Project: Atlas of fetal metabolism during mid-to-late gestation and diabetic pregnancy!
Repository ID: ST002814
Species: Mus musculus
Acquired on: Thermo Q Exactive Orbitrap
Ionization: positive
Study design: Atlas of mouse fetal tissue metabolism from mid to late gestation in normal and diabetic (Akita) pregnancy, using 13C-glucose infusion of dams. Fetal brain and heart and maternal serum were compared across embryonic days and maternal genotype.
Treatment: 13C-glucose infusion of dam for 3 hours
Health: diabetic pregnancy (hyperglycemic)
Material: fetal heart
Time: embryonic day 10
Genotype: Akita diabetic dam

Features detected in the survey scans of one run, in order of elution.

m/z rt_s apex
212.174 352 3.9e4
428.238 352 3.1e4
468.242 352 2.5e4
360.078 352 2.5e4
224.091 352 2.5e4
473.168 352 2.3e4
116.063 355 3.5e5
354.201 355 1.5e5
116.171 355 1.3e5
115.971 355 1.1e5
286.175 355 1.1e5
217.118 355 7.8e4
603.361 355 5.8e4
116.044 355 4.9e4
381.179 355 4.8e4
174.038 355 4.7e4
176.992 355 4.0e4
90.092 355 3.5e4
329.004 355 2.9e4
428.205 355 2.3e4
81.360 355 1.8e4
136.075 358 3.3e5
260.196 358 1.7e5
120.084 358 1.0e5
309.146 358 9.7e4
113.108 358 7.1e4
147.044 358 6.6e4
123.044 358 5.1e4
294.180 358 4.1e4
263.236 358 4.0e4
298.273 358 3.2e4
170.088 358 3.1e4
182.054 358 2.7e4
317.217 358 2.3e4
116.106 361 2.4e5
329.153 361 1.1e5
343.232 361 7.8e4
282.145 361 5.5e4
119.049 361 5.5e4
204.062 361 4.8e4
253.115 361 4.5e4
211.105 361 4.5e4
219.133 361 4.1e4
154.026 361 4.0e4
354.077 361 2.9e4
183.078 361 2.7e4
224.127 361 2.2e4
71.073 361 2.1e4
116.087 365 3.0e5
116.080 365 2.8e5
250.050 365 2.8e5
116.089 365 1.9e5
288.202 365 1.5e5
226.044 365 8.1e4
445.163 365 7.7e4
322.186 365 7.1e4
157.097 365 7.0e4
172.120 365 5.8e4
306.080 365 4.0e4
332.169 365 3.4e4
81.248 365 3.4e4
355.204 365 2.7e4
297.143 365 2.4e4
753.218 365 2.3e4
81.045 365 1.7e4
165.054 368 3.3e5
602.358 368 1.5e5
116.081 368 1.2e5
248.123 368 8.5e4
162.098 368 8.0e4
160.034 368 7.7e4
162.082 368 7.4e4
397.341 368 6.7e4
154.044 368 4.0e4
395.325 368 3.9e4
209.068 368 3.8e4
123.040 368 3.7e4
296.257 368 3.6e4
558.181 368 2.7e4
162.056 371 2.5e5
234.133 371 8.6e4
797.246 371 7.7e4
182.077 371 5.5e4
244.084 371 3.3e4
162.157 371 3.2e4
182.108 371 3.0e4
369.212 371 2.8e4
244.078 371 2.8e4
405.209 371 2.5e4
162.058 374 2.8e5
115.050 374 1.7e5
160.126 374 1.7e5
161.091 374 1.4e5
162.123 374 1.2e5
279.100 374 1.2e5
160.080 374 8.6e4
347.094 374 6.8e4
160.124 374 6.1e4
274.212 374 5.0e4
116.097 374 4.6e4
243.108 374 3.9e4
247.070 374 3.8e4
120.102 374 3.7e4
180.068 374 3.0e4
110.071 374 2.8e4
155.042 374 2.8e4
152.128 374 2.1e4
163.109 377 2.8e5
254.122 377 1.7e5
353.154 377 1.7e5
471.160 377 1.5e5
364.091 377 9.4e4
161.130 377 9.0e4
258.119 377 8.2e4
203.138 377 5.4e4
274.186 377 5.2e4
256.081 377 3.7e4
458.185 377 3.7e4
204.008 377 3.1e4
164.066 377 2.3e4
239.088 377 1.6e4
160.110 381 1.5e5
162.100 381 1.5e5
162.125 381 1.5e5
188.035 381 1.3e5
162.095 381 1.3e5
160.078 381 6.2e4
393.167 381 6.1e4
419.165 381 5.9e4
148.042 381 5.5e4
213.063 381 4.8e4
231.062 381 4.3e4
160.119 381 4.1e4
139.017 381 3.9e4
166.097 381 2.3e4
167.154 381 2.2e4
197.089 384 2.7e5
497.157 384 9.3e4
299.304 384 7.4e4
201.123 384 5.8e4
246.180 384 5.1e4
160.104 384 4.1e4
188.175 384 2.9e4
143.106 384 2.9e4
171.138 384 2.3e4
145.060 384 2.3e4
169.133 384 2.3e4
315.157 387 2.7e5
203.052 387 2.5e5
276.047 387 8.9e4
385.127 387 7.5e4
386.098 387 5.8e4
149.026 387 4.7e4
359.165 387 3.4e4
189.113 387 2.7e4
176.104 387 2.6e4
386.194 387 2.6e4
247.128 390 3.8e5
154.049 390 3.7e5
364.116 390 3.5e5
669.178 390 2.9e5
212.129 390 1.9e5
341.154 390 1.8e5
162.088 390 1.5e5
213.094 390 1.4e5
161.055 390 1.3e5
193.094 390 1.2e5
205.068 390 1.2e5
256.165 390 1.1e5
156.040 390 1.0e5
229.117 390 8.1e4
129.066 390 7.4e4
222.133 390 7.4e4
89.035 390 7.1e4
198.087 390 7.0e4
342.138 390 6.8e4
219.122 390 6.7e4
352.100 390 6.1e4
201.112 390 5.5e4
246.133 390 5.3e4
232.117 390 5.1e4
240.107 390 5.0e4
266.123 390 4.9e4
269.039 390 4.8e4
244.117 390 4.5e4
221.018 390 4.1e4
275.134 390 4.1e4
183.051 390 3.5e4
193.133 390 3.4e4
112.076 390 3.3e4
173.055 390 3.2e4
80.948 390 3.2e4
174.076 390 3.1e4
192.086 390 3.0e4
226.107 390 2.4e4
141.029 390 2.4e4
136.061 390 2.4e4
133.069 390 2.4e4
235.117 390 2.2e4
236.112 390 2.1e4
365.206 390 2.0e4
131.081 390 1.6e4
192.122 394 4.0e5
202.070 394 4.0e5
149.128 394 2.8e5
142.050 394 2.4e5
175.096 394 1.7e5
157.086 394 1.2e5
408.142 394 1.2e5
184.060 394 1.1e5
145.049 394 1.0e5
286.114 394 9.6e4
235.092 394 9.1e4
155.045 394 8.8e4
224.091 394 7.1e4
272.133 394 6.2e4
302.099 394 4.4e4
234.108 394 4.0e4
245.112 394 3.5e4
163.071 394 3.5e4
85.029 394 3.3e4
191.110 394 2.8e4
190.049 394 2.6e4
150.076 394 2.3e4
230.102 394 2.2e4
401.246 394 1.9e4
201.052 397 1.6e5
212.105 397 1.3e5
79.229 397 1.0e5
79.007 397 9.0e4
79.450 397 8.4e4
204.097 397 5.5e4
155.010 397 4.3e4
334.139 397 3.9e4
262.128 397 3.6e4
390.132 397 2.7e4
128.056 397 2.7e4
384.149 397 2.5e4
135.074 397 2.5e4
189.106 400 3.9e5
200.112 400 3.5e5
216.063 400 3.5e5
165.075 400 1.4e5
212.126 400 1.4e5
206.133 400 1.0e5
250.067 400 9.8e4
79.672 400 9.1e4
210.076 400 9.0e4
186.096 400 8.2e4
78.785 400 8.2e4
169.035 400 7.9e4
213.015 400 6.4e4
230.041 400 5.8e4
212.136 400 5.6e4
188.103 400 3.9e4
173.021 400 3.9e4
232.060 400 2.4e4
203.123 400 2.0e4
289.048 403 1.1e5
185.055 403 8.3e4
147.065 403 6.8e4
259.092 403 6.1e4
212.068 403 5.4e4
168.069 403 4.9e4
307.058 403 4.9e4
183.043 403 4.2e4
199.082 403 4.1e4
445.041 403 4.0e4
139.075 403 3.5e4
168.052 403 3.4e4
111.044 403 3.2e4
153.138 403 3.1e4
186.148 403 2.4e4
140.045 403 2.3e4
244.190 403 1.8e4
220.117 406 1.6e5
155.154 406 1.6e5
203.091 406 1.0e5
79.894 406 8.3e4
290.153 406 7.0e4
322.106 406 6.7e4
167.070 406 5.8e4
332.074 406 5.1e4
356.090 406 4.6e4
129.054 406 4.5e4
212.054 406 4.4e4
169.074 406 4.0e4
330.168 406 3.9e4
209.987 406 3.8e4
176.128 406 3.0e4
264.107 406 3.0e4
380.095 406 2.9e4
248.112 406 2.2e4
349.116 410 1.8e5
288.289 410 1.6e5
212.128 410 1.5e5
212.012 410 8.0e4
129.040 410 6.4e4
720.017 410 5.6e4
194.009 410 3.5e4
147.149 410 3.3e4
149.117 410 2.9e4
224.185 410 2.6e4
151.096 410 1.9e4
182.190 413 3.8e4
79.118 413 3.8e4
715.274 413 3.8e4
348.069 413 2.6e4
282.117 416 3.5e5
288.137 416 2.2e5
224.095 416 7.5e4
210.097 416 5.9e4
285.127 416 5.3e4
716.024 416 5.2e4
722.014 416 3.8e4
717.110 416 3.5e4
278.018 416 3.3e4
392.050 416 3.2e4
312.546 416 3.2e4
819.070 416 3.2e4
199.169 416 2.6e4
226.102 416 2.6e4
223.092 420 2.2e5
159.051 420 1.7e5
229.112 420 1.6e5
79.895 420 1.4e5
120.080 420 1.3e5
247.139 420 1.2e5
664.055 420 1.2e5
255.117 420 1.2e5
220.063 420 1.0e5
212.112 420 9.3e4
712.999 420 8.9e4
218.044 420 8.2e4
120.050 420 7.5e4
274.091 420 7.5e4
253.110 420 7.1e4
120.069 420 7.0e4
292.102 420 6.7e4
420.549 420 6.6e4
711.567 420 6.4e4
601.063 420 5.8e4
558.048 420 5.0e4
869.078 420 4.7e4
716.993 420 4.4e4
218.102 420 4.2e4
225.098 420 4.2e4
397.043 420 4.0e4
725.046 420 3.7e4
551.559 420 3.6e4
196.006 420 3.3e4
234.040 420 3.0e4
78.896 420 2.8e4
180.159 420 2.5e4
551.060 423 3.9e5
605.060 423 3.8e5
74.060 423 3.7e5
79.673 423 3.6e5
660.061 423 3.5e5
287.043 423 3.4e5
78.785 423 3.3e5
283.049 423 3.2e5
874.070 423 3.2e5
658.064 423 3.1e5
873.072 423 2.9e5
555.054 423 2.9e5
550.061 423 2.7e5
393.049 423 2.6e5
503.049 423 2.5e5
872.074 423 2.4e5
662.058 423 2.4e5
252.107 423 2.2e5
450.046 423 2.1e5
609.053 423 2.1e5
603.062 423 2.0e5
556.051 423 2.0e5
495.061 423 1.9e5
184.063 423 1.9e5
656.067 423 1.8e5
871.076 423 1.8e5
290.134 423 1.7e5
181.037 423 1.6e5
310.112 423 1.6e5
604.063 423 1.5e5
395.046 423 1.3e5
445.053 423 1.2e5
118.123 423 1.2e5
234.096 423 1.2e5
344.040 423 1.2e5
870.077 423 1.2e5
419.551 423 1.0e5
289.040 423 1.0e5
418.552 423 9.7e4
447.050 423 9.6e4
78.563 423 7.3e4
161.092 423 7.1e4
549.062 423 6.8e4
500.052 423 6.4e4
240.117 423 6.4e4
552.558 423 6.0e4
